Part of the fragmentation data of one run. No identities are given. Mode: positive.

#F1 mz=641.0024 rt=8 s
103.0083 252
147.0119 201
192.9912 201
380.8780 181
387.0332 232
390.0351 160
403.9786 174
420.0597 205
435.9688 184
478.4083 174
492.9529 184
500.0070 177
509.4583 245
532.8447 177
538.7306 174
545.5818 174
582.0141 215
582.0837 194
602.0223 999
603.0233 317
617.9844 167
622.0142 235

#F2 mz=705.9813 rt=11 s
84.9579 158
176.8886 124
323.0608 136
373.2189 141
450.1172 124
454.7817 121
473.9183 124
478.9522 170
482.8718 121
509.9567 155
521.4742 121
522.7189 116
539.8619 116
550.9682 121
587.0446 116
602.0182 449
604.0206 124
622.0274 116
644.0101 296
645.0400 199
685.9689 242
705.9888 999

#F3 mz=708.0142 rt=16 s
84.0766 164
111.0451 162
308.0347 157
356.1389 175
417.6511 177
418.9605 157
462.1805 162
477.4437 159
488.0980 167
539.9973 164
582.0110 438
583.0294 218
602.0190 999
603.0244 230
613.6210 164
622.0333 334
669.9951 212
688.0103 220
689.0128 248
692.0011 245
705.9728 364
708.0124 589

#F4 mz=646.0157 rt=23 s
186.0122 95
229.0354 101
338.9899 85
357.2388 85
404.9821 79
417.9271 85
451.6832 72
451.7296 129
462.9755 79
470.3109 77
473.1523 84
482.6531 100
492.1117 92
492.7867 103
499.9980 77
506.4873 100
507.6603 101
512.0912 98
535.0727 75
602.0186 72
643.6720 90
644.0096 999

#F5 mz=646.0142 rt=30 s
179.0715 86
206.1020 76
331.2126 78
375.7581 83
429.2573 89
447.8716 71
460.8050 76
462.7831 75
471.9249 89
473.3729 94
477.9648 75
493.7361 101
517.7577 89
553.9119 71
562.4891 71
565.1658 91
585.0518 88
599.0807 76
603.0093 106
612.1194 78
642.0036 96
644.0097 999

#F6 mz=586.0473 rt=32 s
160.1210 105
186.9760 155
198.9075 185
204.9733 127
332.0018 103
349.9600 105
372.2553 110
386.8493 112
399.8970 112
412.3128 118
420.8627 116
436.8700 125
451.4044 107
455.3328 131
463.8957 142
475.9939 120
495.8013 133
553.2383 127
557.7554 148
558.0135 999
559.0092 105
586.0439 256

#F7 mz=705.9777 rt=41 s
173.0673 128
232.1117 128
298.8947 128
343.0099 136
385.8332 187
399.2253 148
467.8306 173
493.8862 126
507.1854 138
550.7205 175
551.9109 141
582.0175 212
588.0273 123
602.0219 407
622.0280 400
622.2489 131
644.0169 439
645.0009 286
659.9638 178
685.9675 150
699.9684 148
705.9775 999

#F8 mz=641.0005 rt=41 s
128.9027 258
142.0855 286
168.0098 314
298.9910 309
311.9549 354
316.1582 303
371.9676 264
413.9979 354
418.8868 270
423.8740 281
429.9660 275
434.1398 275
464.9067 303
474.8143 387
476.9828 286
490.0409 365
491.8429 348
511.3311 281
539.9401 370
545.9950 281
602.0209 999
603.0509 359

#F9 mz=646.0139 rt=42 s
84.9613 104
149.0558 72
186.9678 72
224.0441 80
238.0868 75
298.8672 72
339.2241 92
374.9991 100
383.9142 94
413.8320 83
417.0009 83
463.1850 89
464.6881 78
484.3361 77
490.1377 75
505.6151 84
511.8053 91
545.9207 71
571.8020 94
602.0271 75
623.0382 80
644.0085 999

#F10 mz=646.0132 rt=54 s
174.9319 75
194.9513 85
227.9535 68
294.0099 104
313.2097 76
339.1985 87
341.2411 96
359.2557 78
381.8485 64
415.8324 65
427.9771 71
431.8397 78
453.1928 67
465.0997 67
472.9273 89
477.9690 65
493.8818 71
526.9042 81
530.9416 70
589.1174 75
622.0287 107
644.0112 999

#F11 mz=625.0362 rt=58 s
331.9528 24
393.9695 38
413.9755 27
415.9718 26
455.9873 28
475.9916 46
477.9887 47
540.0053 125
541.0082 34
558.0148 45
622.0285 999
623.0311 366

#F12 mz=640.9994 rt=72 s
77.0384 181
132.9566 215
164.9648 181
243.9385 204
270.9157 188
318.9856 223
411.9820 192
420.3450 196
421.0015 215
458.9035 207
469.0314 242
512.4244 192
520.0131 181
535.8090 230
564.9012 215
575.0922 227
582.0165 192
583.0243 204
602.0255 999
603.0490 223
604.0400 207
623.9768 207

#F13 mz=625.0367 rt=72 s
331.9534 21
393.9704 33
413.9753 24
415.9699 26
455.9865 29
475.9931 34
477.9878 56
540.0051 118
541.0087 37
558.0153 45
622.0287 999
623.0312 320

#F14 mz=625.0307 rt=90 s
331.9547 26
351.9603 25
393.9713 46
413.9770 31
415.9718 28
455.9854 34
475.9924 39
477.9879 58
540.0043 133
541.0079 38
558.0142 50
622.0281 999
623.0309 311

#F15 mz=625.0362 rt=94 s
331.9525 24
393.9694 33
413.9764 26
415.9720 31
455.9852 37
475.9921 33
477.9892 61
540.0053 135
541.0070 42
558.0155 57
622.0285 999
623.0311 348

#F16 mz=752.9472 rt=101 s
129.0519 999
287.9429 141
437.0197 167
440.4970 165
503.4360 135
540.7999 175
542.0027 175
545.3775 159
579.4198 162
622.0144 189
625.0648 141
644.0040 165
691.9372 218
692.9327 135
705.9762 577
709.9240 462
711.9171 231
724.0112 183
729.9317 306
731.9359 316
732.9661 191
733.9299 146

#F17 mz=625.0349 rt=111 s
331.9531 25
351.9584 22
393.9690 39
413.9753 24
415.9727 28
455.9854 37
475.9914 41
477.9869 57
540.0048 137
541.0090 41
558.0148 42
622.0284 999
623.0313 321

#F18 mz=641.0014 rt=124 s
249.9682 180
269.9380 152
285.8785 152
298.9016 157
314.8904 160
315.1056 149
352.9939 146
395.9547 183
418.9844 189
421.3236 149
454.0312 175
476.9698 160
484.7299 189
502.5930 155
515.6019 155
518.0131 166
543.7442 155
561.9958 235
582.0295 272
602.0224 999
603.0248 203
622.0223 378

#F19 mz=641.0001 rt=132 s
212.9218 211
284.9280 156
287.9530 150
353.9546 141
359.2181 167
380.7538 153
403.0840 191
419.0497 196
432.8733 147
460.1180 176
475.9978 277
477.9925 144
480.9599 162
540.0059 185
562.0056 222
582.0189 211
602.0240 999
602.3943 208
603.0301 280
604.0366 144
619.9703 150
637.9682 225

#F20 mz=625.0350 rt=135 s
289.9426 22
331.9529 26
393.9695 47
413.9773 22
415.9703 25
455.9871 28
475.9914 29
477.9874 50
540.0055 125
541.0076 41
558.0148 56
622.0286 999
623.0306 302

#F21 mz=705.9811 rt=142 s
86.0956 140
331.2342 179
390.8992 133
509.6196 125
529.2114 169
530.0303 128
536.6788 162
571.9969 142
576.5135 128
579.9413 130
582.0079 162
583.8692 133
602.0210 216
603.0264 250
603.0726 128
608.7200 140
622.0306 228
622.3684 125
644.0048 363
672.6411 145
685.9631 223
705.9775 999

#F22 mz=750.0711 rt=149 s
125.0872 121
129.0535 999
130.0561 121
173.0829 125
191.1502 123
302.9089 119
383.8867 130
540.0001 269
544.8479 145
550.5196 128
558.3656 156
572.3391 128
579.1896 119
583.8593 119
602.0242 145
616.8646 139
622.0229 231
647.1061 125
685.9847 152
691.9276 143
705.9765 229
709.9219 180

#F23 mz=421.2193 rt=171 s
86.0975 70
116.9694 70
149.1311 73
151.0138 73
164.0264 82
182.9768 72
182.9983 69
214.9255 95
230.1367 80
234.9281 69
237.0630 73
247.9272 72
309.3548 70
309.9321 86
329.9581 70
331.2151 166
336.9942 70
338.1741 72
355.1908 74
362.8673 107
403.2037 212
421.2183 999

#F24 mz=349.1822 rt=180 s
87.0485 100
95.0853 66
110.0753 105
119.0840 75
131.0015 80
146.0805 67
155.0028 81
186.0800 71
190.0854 90
191.0185 70
193.9589 92
201.0866 71
225.0662 86
229.9231 93
248.0766 67
249.8992 74
255.0326 70
293.8431 70
298.9877 94
329.1787 70
338.9498 66
349.1817 999

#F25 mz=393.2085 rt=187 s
87.0446 97
94.0740 78
121.9936 95
154.9384 81
162.0736 84
163.0425 71
170.0130 76
192.1302 73
194.1112 74
209.0092 88
220.0595 71
229.9240 102
257.1196 71
263.9128 78
267.9869 126
290.9771 73
297.9915 84
308.7083 80
308.7816 86
327.1632 95
331.9656 80
393.2082 999

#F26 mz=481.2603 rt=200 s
136.0811 85
142.8877 82
145.0035 86
168.0923 85
172.0986 80
193.0987 82
221.0477 83
240.9759 118
245.1261 86
247.1286 86
254.1055 194
287.0009 80
292.9678 90
296.8635 76
312.0815 83
314.2065 86
319.9095 76
320.9487 76
331.2247 137
374.9415 79
467.2161 78
481.2616 999

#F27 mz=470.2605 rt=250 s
97.0633 186
108.0982 137
119.0883 106
130.0893 124
151.9829 114
161.0962 109
163.9145 117
168.0984 109
180.1030 238
186.1153 104
188.9632 114
211.0435 130
274.3199 122
341.0136 130
344.1751 139
345.1800 999
346.1820 130
352.9344 106
370.2613 112
381.3399 114
429.7643 127
470.2639 466

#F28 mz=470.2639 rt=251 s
87.0453 74
91.0557 73
97.0672 103
161.0836 59
166.0621 69
166.0892 117
173.0517 61
178.0848 84
180.1010 166
271.1499 109
279.9863 62
299.2009 63
301.1574 62
344.1754 69
344.9091 82
345.1793 999
345.2359 77
346.1917 123
347.1959 89
357.0473 80
435.8817 66
470.2639 346

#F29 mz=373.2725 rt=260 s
105.0707 329
107.0909 333
121.1059 300
126.0922 470
162.1375 287
169.9248 291
173.1380 296
186.9298 316
186.9613 500
199.1489 491
204.9790 379
213.1665 325
216.2188 300
247.9314 670
248.9133 291
267.9855 329
271.9311 383
279.9929 537
311.9507 575
313.2112 304
313.9421 516
355.2612 999

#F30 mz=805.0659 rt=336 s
101.0624 34
133.0987 42
149.1326 60
159.1290 40
161.1307 85
193.1335 70
355.2612 90
357.2786 353
358.2820 116
358.3373 36
413.2655 486
414.2668 170
415.2805 999
416.2847 184
431.2457 76
433.2771 85
449.2545 258
450.2580 63
592.8978 36
705.7092 42
787.5190 35
788.5151 43

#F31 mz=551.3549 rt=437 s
95.0834 54
159.9275 54
184.0727 51
187.1094 51
218.0764 48
299.3730 67
303.8062 55
313.1819 59
338.8767 52
347.0727 55
353.9624 48
372.9579 50
430.2303 50
437.2902 55
449.1477 61
458.1758 48
463.5151 48
480.1889 48
508.7544 54
511.3541 49
512.0332 47
551.3547 999

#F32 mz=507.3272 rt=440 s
171.0629 105
214.0494 64
243.1153 57
245.0859 59
246.9194 78
258.8666 65
260.8601 66
294.8837 67
377.1741 66
381.1810 62
390.8486 83
417.9926 60
424.1693 60
431.2102 58
431.2413 79
432.2148 56
449.2570 92
463.1514 57
473.2696 66
484.2274 58
504.2844 59
507.3274 999

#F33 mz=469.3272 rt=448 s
102.9540 122
121.1017 166
149.8703 85
153.1250 88
163.1468 112
164.9309 122
166.9217 95
171.0361 85
203.8848 100
246.0642 90
254.9217 81
255.1185 95
258.9338 91
264.8312 119
287.0297 95
289.1794 79
290.8655 83
293.1281 102
325.0331 100
357.2243 85
408.1456 93
469.3289 999

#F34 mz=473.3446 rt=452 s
97.9941 90
109.0679 100
118.9800 93
161.1065 72
163.0275 73
168.0745 95
172.0882 79
180.0681 104
199.9917 84
205.9567 79
233.1856 69
256.0817 75
293.1872 72
317.0042 73
319.0784 82
353.2897 75
368.2162 71
385.0688 78
394.8287 75
394.9828 79
471.1140 101
473.3439 999

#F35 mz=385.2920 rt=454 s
84.0128 103
87.0485 119
115.9654 82
121.1039 66
122.1080 84
123.1185 73
143.0591 68
178.9706 64
216.9769 76
247.0789 77
260.0195 70
290.0015 80
300.1890 83
303.1784 66
321.2091 68
324.3256 84
325.3329 67
327.1873 117
333.9395 70
357.2243 111
383.2373 71
385.2903 999

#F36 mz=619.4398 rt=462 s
269.9372 62
289.9447 59
290.9261 57
329.9588 64
331.9529 131
333.9500 72
351.9610 64
353.9537 79
391.9737 48
393.9688 255
413.9763 180
415.9723 167
416.9601 52
455.9877 196
457.9845 98
475.9923 235
477.9890 579
478.9840 55
540.0055 999
541.0073 85
558.0150 391
619.4377 142

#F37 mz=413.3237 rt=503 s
77.0403 132
80.9471 135
95.0874 96
107.0900 123
110.0565 85
119.0929 99
156.9846 97
163.0759 87
170.0756 92
176.0649 89
181.0461 96
183.1145 94
185.0134 113
198.0507 89
219.8713 92
256.0978 94
259.1069 111
343.0182 89
345.9222 89
404.7672 90
408.3068 104
413.3226 999

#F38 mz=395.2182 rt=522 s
116.9756 366
126.9704 276
131.0016 232
143.0005 383
154.9669 215
155.0106 240
156.9788 229
158.9950 232
170.9963 395
173.0100 568
174.9889 999
176.9851 354
181.0531 384
184.9866 220
185.0108 437
187.0230 472
189.0052 814
195.0672 232
199.0008 247
313.1670 475
331.1768 276
349.1882 229

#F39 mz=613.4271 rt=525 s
90.9781 65
155.1441 61
161.1293 71
172.0935 77
172.9291 66
185.8933 58
212.0385 60
291.0488 66
295.0991 72
298.0367 57
309.2751 54
351.9235 64
368.2278 74
370.1187 58
371.2249 77
377.2054 85
379.9364 65
381.1426 60
413.1174 60
581.3320 54
610.3560 54
613.4270 999

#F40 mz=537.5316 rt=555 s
109.1073 54
114.1378 45
141.9910 47
180.8720 46
184.8880 83
190.9088 52
198.8629 47
223.0635 88
243.0980 46
281.2923 209
282.2790 999
283.2822 138
284.3448 48
297.2990 45
299.3019 77
300.3031 57
314.7991 47
318.7907 46
330.8187 47
421.2101 47
436.1270 74
497.3748 53

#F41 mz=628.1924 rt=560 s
207.0335 157
223.0649 402
224.0652 136
225.0443 195
267.0002 226
281.0521 223
285.0099 347
286.0083 203
297.0872 102
299.0604 599
299.0911 99
300.0639 232
301.0500 114
341.0224 314
355.0672 999
356.0683 199
357.0683 223
359.0267 150
371.1034 315
429.0854 166
579.3773 106
625.0350 223

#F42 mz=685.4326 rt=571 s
186.0125 22
189.1083 25
208.9089 22
273.1065 27
274.8111 24
280.8955 25
282.2801 23
284.8144 47
322.0399 27
419.0340 25
421.9735 24
435.7245 25
446.3126 23
469.3593 27
496.2767 33
497.2744 27
553.3297 25
608.4072 22
631.1046 24
665.4662 37
681.6390 32
685.4310 999

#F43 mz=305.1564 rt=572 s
80.9470 93
128.0511 72
131.0836 79
135.9677 77
167.9894 65
177.1478 76
184.8946 93
191.0599 67
194.8712 71
206.1651 62
210.0571 70
216.1577 63
220.1333 70
230.0539 72
230.1965 71
236.0931 67
250.1353 84
253.9070 62
290.1268 66
298.8609 74
303.1388 115
305.1557 999

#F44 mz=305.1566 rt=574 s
91.0539 129
107.0878 156
110.0251 122
115.9654 107
132.0780 104
148.0723 93
148.1158 94
160.0861 87
187.8772 125
188.9962 96
194.8684 100
204.1092 114
216.8704 127
224.0921 89
235.8904 111
238.8759 89
249.1113 113
266.0881 89
286.2522 100
287.1679 93
303.1370 118
305.1551 999

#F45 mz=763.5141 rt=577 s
97.0782 100
98.0727 99
100.1132 86
101.0716 999
102.0747 113
136.0998 115
195.0876 64
222.1468 63
265.0673 73
272.0002 76
318.1342 66
321.1627 70
326.1414 72
327.0325 64
378.0897 73
441.9297 63
443.2138 70
451.7259 63
472.8587 63
607.3849 84
643.9955 72
763.5070 63

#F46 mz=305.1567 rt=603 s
58.0162 82
80.9487 120
100.0476 82
107.0775 98
108.0797 88
124.0876 117
150.9578 83
158.9660 78
161.0307 85
175.0900 108
182.1014 79
191.9816 79
210.1031 82
222.1294 79
227.1501 98
230.0810 86
245.2353 98
256.1007 83
265.2163 100
274.1292 79
303.1418 135
305.1574 999

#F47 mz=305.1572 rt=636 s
111.1206 83
112.0531 79
116.9717 71
117.9692 66
122.0772 78
135.0904 61
157.0841 76
175.0558 64
176.0885 70
185.1187 71
188.1225 59
190.1020 77
191.0297 85
203.1020 62
204.1212 66
205.1880 68
222.1380 64
243.8984 78
258.1346 65
263.1160 62
303.1427 102
305.1552 999

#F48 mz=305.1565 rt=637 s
80.9452 113
91.0558 94
136.1161 180
146.0999 133
158.0925 131
163.0732 113
173.9711 96
180.1509 125
191.0517 100
195.0711 96
200.0561 94
201.0587 139
201.8855 102
213.9535 115
225.1044 113
235.1479 113
250.9283 106
264.1353 96
265.1096 102
287.1197 104
303.1405 160
305.1581 999

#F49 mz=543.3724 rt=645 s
134.9414 188
157.0368 216
162.9368 180
180.9461 579
182.9445 232
218.9977 330
220.9757 214
222.9707 438
222.9934 221
231.0016 258
233.0148 245
234.9572 206
236.9549 245
252.9668 234
261.0396 263
273.0441 203
287.0571 221
329.1119 999
331.1031 180
403.1455 203
509.1543 203
541.4482 240

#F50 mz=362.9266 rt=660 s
90.9768 999
106.0555 111
109.0991 91
150.1288 88
158.9644 610
161.0935 93
168.0900 95
177.0873 95
187.0145 111
198.1012 88
200.0902 106
201.1377 104
203.1163 116
221.9989 102
226.9524 239
237.1308 107
252.0067 95
261.0980 95
273.0409 88
284.0557 135
307.2226 95
361.2759 104

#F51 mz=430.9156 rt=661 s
82.9488 119
90.9777 648
91.9845 85
98.9851 83
106.9058 55
156.9455 64
158.9649 999
176.0945 70
226.9523 814
227.0436 97
229.1367 61
249.0405 78
255.0819 71
268.0676 157
273.1343 67
292.9798 66
294.9503 82
294.9948 59
348.1535 78
355.1701 62
370.1895 59
427.3060 67

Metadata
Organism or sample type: Rattus norvegicus
Mass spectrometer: maXis
Preparation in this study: Fecal pellets (50 mg) extracted in 50% MeOH with bead homogenization, lyophilized and resuspended. Kinetex C18 UHPLC with a water/acetonitrile formic acid gradient, positive ESI, data-dependent MS/MS.
Method: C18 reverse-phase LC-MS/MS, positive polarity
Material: feces
Project: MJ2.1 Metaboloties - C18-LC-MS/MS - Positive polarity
